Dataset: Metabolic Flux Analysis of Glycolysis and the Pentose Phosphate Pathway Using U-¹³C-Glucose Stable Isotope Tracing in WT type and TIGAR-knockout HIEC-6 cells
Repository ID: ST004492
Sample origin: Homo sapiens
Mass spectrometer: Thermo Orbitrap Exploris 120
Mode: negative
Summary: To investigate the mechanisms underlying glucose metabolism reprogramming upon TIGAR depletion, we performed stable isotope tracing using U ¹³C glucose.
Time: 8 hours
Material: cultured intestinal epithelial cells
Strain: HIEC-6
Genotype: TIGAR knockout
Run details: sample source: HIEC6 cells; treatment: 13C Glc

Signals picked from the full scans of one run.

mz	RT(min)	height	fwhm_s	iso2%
191.020	6.25	1.0e6	4	29
178.884	6.25	9.6e5	4	-
392.903	6.25	8.3e5	4	13
296.820	6.25	8.0e5	6	-
427.851	6.25	6.0e5	4	-
621.929	6.25	5.4e5	6	-
265.984	6.25	5.1e5	4	-
111.009	6.25	5.0e5	4	-
410.914	6.25	4.9e5	3	12
547.940	6.25	4.2e5	3	-
565.415	6.25	3.7e5	4	-
563.406	6.25	2.5e5	4	-
544.932	6.25	2.5e5	2	-
264.474	6.25	2.5e5	3	-
801.439	6.25	2.4e5	3	-
500.950	6.25	2.0e5	4	-
266.909	6.25	2.0e5	7	-
546.432	6.25	1.8e5	1	-
263.475	6.26	1.5e6	4	-
280.949	6.26	1.1e6	6	-
482.939	6.26	7.2e5	6	-
431.039	6.26	6.8e5	4	-
516.973	6.26	5.0e5	3	-
545.431	6.26	4.8e5	3	-
532.987	6.26	3.4e5	4	-
534.448	6.26	3.2e5	3	-
605.914	6.26	3.1e5	3	-
798.931	6.26	3.0e5	2	-
282.959	6.26	2.9e5	6	-
397.920	6.26	2.9e5	4	-
487.956	6.26	2.7e5	5	-
533.948	6.26	2.3e5	3	-
536.956	6.26	2.2e5	3	-
483.936	6.26	2.1e5	4	-
659.885	6.26	2.0e5	7	-
217.003	6.26	7.0e5	8	-
283.458	6.26	3.8e5	6	-
519.481	6.26	3.8e5	2	-
510.002	6.26	3.3e5	4	-
527.958	6.27	7.8e5	4	-
